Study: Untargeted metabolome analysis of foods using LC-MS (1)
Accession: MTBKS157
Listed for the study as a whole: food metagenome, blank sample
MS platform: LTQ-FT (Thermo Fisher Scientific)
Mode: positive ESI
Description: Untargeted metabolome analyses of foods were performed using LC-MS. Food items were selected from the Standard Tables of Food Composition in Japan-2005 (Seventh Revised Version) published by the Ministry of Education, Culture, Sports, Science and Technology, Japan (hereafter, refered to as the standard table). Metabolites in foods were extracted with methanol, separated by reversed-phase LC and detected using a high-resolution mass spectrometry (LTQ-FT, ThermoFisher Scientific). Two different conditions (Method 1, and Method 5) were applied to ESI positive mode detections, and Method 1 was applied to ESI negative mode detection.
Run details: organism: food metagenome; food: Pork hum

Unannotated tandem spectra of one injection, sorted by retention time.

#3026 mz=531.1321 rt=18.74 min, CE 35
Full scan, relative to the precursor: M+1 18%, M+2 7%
m/z: 521.6894 513.1834 503.5937 498.7179 495.2934 453.2311 450.3098 432.8820 402.3502 399.2915 382.2720 369.2551 368.2181 367.2591 363.9915 351.1238 349.1473 345.2875 344.3669 305.1841 287.1072 191.1056 187.1587
relative abundance: 85.6 50.3 4.5 21.7 38.7 9.1 32.0 11.2 7.2 10.0 5.8 62.3 36.4 6.3 20.2 6.1 100.0 6.4 21.9 9.8 14.1 19.9 21.4

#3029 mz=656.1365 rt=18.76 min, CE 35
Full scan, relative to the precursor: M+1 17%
m/z: 349.0109 308.1716 232.9971
relative abundance: 28.0 100.0 2.7

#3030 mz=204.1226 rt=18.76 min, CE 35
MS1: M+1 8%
m/z: 144.8674 84.8176 59.8958
relative abundance: 100.0 41.0 4.5

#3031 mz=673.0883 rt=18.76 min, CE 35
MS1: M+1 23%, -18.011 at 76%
m/z: 654.8323 511.2151 461.0395 349.0649 232.9249
relative abundance: 39.1 2.9 2.4 100.0 3.9

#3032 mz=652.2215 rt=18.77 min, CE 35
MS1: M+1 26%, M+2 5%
m/z: 635.2394 634.1724 614.2874 563.8725 561.9844 554.2568 543.9301 507.1338 501.3791 500.2272 490.9333 490.1182 488.9860 450.1517 422.2571 405.2458 397.7226 377.7882 349.2977 348.3147 332.0874 328.0890 325.9579 312.1131 308.1746 267.2264 228.2229
relative abundance: 4.1 10.6 5.4 13.2 2.7 4.6 2.2 2.5 5.4 2.5 7.3 60.2 10.5 8.9 4.3 4.2 2.9 2.1 6.0 4.3 3.4 8.0 5.6 2.3 100.0 4.0 3.7

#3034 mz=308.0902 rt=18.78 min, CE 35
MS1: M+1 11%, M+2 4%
m/z: 290.0943 272.1567 232.9984 178.9626 161.9916
relative abundance: 6.6 2.2 17.7 100.0 25.1

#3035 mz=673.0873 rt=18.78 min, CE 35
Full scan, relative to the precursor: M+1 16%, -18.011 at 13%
m/z: 654.6749 349.0633 348.2606
relative abundance: 36.5 100.0 8.7

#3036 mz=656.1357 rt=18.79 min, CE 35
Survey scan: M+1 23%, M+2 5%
m/z: 620.3290 574.6197 506.9733 349.0601 345.1670 308.0413 290.0474 233.0584
relative abundance: 3.9 2.6 2.8 34.0 2.8 100.0 2.4 3.7

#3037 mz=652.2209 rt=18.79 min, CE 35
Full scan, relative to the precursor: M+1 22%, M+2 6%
m/z: 638.9428 635.4149 634.1493 616.3886 615.4333 598.2259 593.5071 555.4230 547.4283 536.9408 522.2180 504.1443 501.1860 500.2866 494.0784 490.2686 489.2462 469.8766 450.1164 440.0613 348.3680 345.9780 327.7735 325.9039 315.2784 308.1248 304.3624 280.2506
relative abundance: 35.4 23.4 43.1 23.7 13.3 18.1 26.4 12.4 13.6 34.7 24.6 18.8 18.2 40.4 21.5 100.0 44.4 49.4 62.3 15.0 16.8 18.1 38.3 22.6 14.8 74.3 33.9 18.2

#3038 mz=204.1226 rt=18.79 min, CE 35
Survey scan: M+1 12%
m/z: 144.9194 84.8654 59.9340
relative abundance: 100.0 43.0 4.6

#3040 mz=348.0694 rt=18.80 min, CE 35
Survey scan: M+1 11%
m/z: 330.1853 268.1161 250.0385 135.9368 118.9982
relative abundance: 41.7 5.2 2.9 100.0 9.3

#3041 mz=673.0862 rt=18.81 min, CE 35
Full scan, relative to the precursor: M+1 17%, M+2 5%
m/z: 654.9491 654.2941 543.4644 490.4344 364.0461 349.0496 348.3044 308.3081 233.0948
relative abundance: 20.9 12.2 2.1 2.6 3.3 100.0 62.0 2.7 2.5
